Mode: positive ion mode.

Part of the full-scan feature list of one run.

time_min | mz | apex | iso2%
0.27 | 295.122 | 5.3e4 | -
0.27 | 139.988 | 3.9e4 | -
0.27 | 297.118 | 3.6e4 | -
0.27 | 259.143 | 2.8e4 | -
0.27 | 305.151 | 4.0e4 | 35
0.28 | 203.223 | 7.8e4 | -
0.29 | 129.139 | 3.3e4 | -
0.29 | 146.165 | 3.2e4 | -
0.29 | 112.113 | 2.4e4 | -
0.31 | 128.021 | 2.2e5 | -
0.31 | 110.008 | 1.2e5 | 12
0.31 | 242.002 | 8.3e4 | 27
0.31 | 187.057 | 7.8e4 | 13
0.31 | 123.041 | 6.0e4 | -
0.31 | 260.010 | 3.6e4 | -
0.31 | 301.039 | 3.6e4 | -
0.31 | 169.046 | 2.6e4 | 14
0.31 | 223.990 | 2.4e4 | -
0.31 | 141.052 | 2.2e4 | -
0.32 | 130.088 | 1.7e5 | -
0.32 | 147.113 | 4.5e4 | -
0.32 | 191.077 | 6.4e4 | -
0.33 | 223.026 | 1.3e5 | -
0.33 | 207.051 | 1.2e5 | -
0.33 | 359.002 | 8.1e4 | -
0.33 | 343.029 | 6.4e4 | -
0.33 | 320.872 | 3.4e4 | -
0.33 | 578.942 | 3.1e4 | -
0.33 | 562.964 | 2.9e4 | -
0.33 | 304.897 | 2.7e4 | -
0.33 | 216.014 | 2.6e4 | -
0.33 | 336.845 | 2.3e4 | -
0.33 | 274.877 | 2.1e5 | -
0.33 | 258.903 | 1.4e5 | -
0.33 | 122.924 | 1.4e5 | -
0.33 | 478.840 | 1.3e5 | -
0.33 | 494.813 | 1.1e5 | -
0.33 | 206.886 | 1.1e5 | -
0.33 | 410.853 | 9.0e4 | -
0.33 | 190.913 | 8.0e4 | -
0.33 | 462.866 | 7.0e4 | -
0.33 | 394.878 | 6.4e4 | -
0.33 | 242.926 | 6.0e4 | -
0.33 | 426.824 | 5.4e4 | 26
0.33 | 546.827 | 4.6e4 | -
0.33 | 290.850 | 4.6e4 | -
0.33 | 562.803 | 4.4e4 | -
0.33 | 510.788 | 4.0e4 | -
0.33 | 630.789 | 3.7e4 | -
0.33 | 614.815 | 3.2e4 | -
0.33 | 342.862 | 2.9e4 | -
0.33 | 374.975 | 2.8e4 | -
0.33 | 698.777 | 2.6e4 | -
0.33 | 496.811 | 2.6e4 | -
0.33 | 646.764 | 2.5e4 | -
0.33 | 530.853 | 2.4e4 | -
0.33 | 480.840 | 2.4e4 | -
0.34 | 235.059 | 9.5e4 | -
0.34 | 251.032 | 9.1e4 | -
0.34 | 239.921 | 4.5e4 | -
0.34 | 201.935 | 4.5e4 | -
0.34 | 291.977 | 2.6e4 | -
0.35 | 296.069 | 3.5e6 | 9
0.35 | 175.119 | 3.0e5 | -
0.35 | 553.175 | 2.2e5 | 7
0.35 | 296.379 | 9.4e4 | -
0.35 | 222.031 | 6.3e4 | -
0.35 | 459.043 | 2.5e4 | -
0.35 | 280.095 | 1.4e6 | -
0.35 | 537.199 | 1.2e5 | -
0.35 | 221.020 | 8.4e4 | -
0.35 | 443.066 | 4.5e4 | 12
0.35 | 206.057 | 3.7e4 | -
0.35 | 203.054 | 3.4e4 | -
0.35 | 433.227 | 2.5e4 | -
0.35 | 137.071 | 2.2e4 | -
0.36 | 162.115 | 1.2e6 | -
0.36 | 104.108 | 8.2e5 | -
0.36 | 184.074 | 7.6e5 | 1
0.36 | 515.219 | 2.9e5 | -
0.36 | 258.403 | 1.5e5 | -
0.36 | 441.180 | 8.5e4 | -
0.36 | 258.113 | 3.9e6 | 2
0.36 | 130.050 | 7.3e4 | -
0.36 | 489.117 | 6.1e4 | -
0.36 | 148.060 | 3.0e4 | -
0.36 | 511.099 | 2.8e4 | -
0.37 | 98.985 | 1.4e5 | -
0.37 | 118.086 | 1.4e5 | -
0.38 | 132.079 | 1.5e6 | -
0.38 | 287.246 | 1.8e5 | -
0.38 | 203.153 | 1.4e5 | -
0.38 | 465.053 | 6.8e4 | 14
0.38 | 146.119 | 6.6e4 | -
0.38 | 90.055 | 6.3e4 | -
0.38 | 449.081 | 4.7e4 | -
0.38 | 527.163 | 2.9e4 | -
0.38 | 543.136 | 2.4e4 | 8
0.38 | 427.099 | 2.2e5 | 8
0.38 | 116.071 | 6.1e4 | -
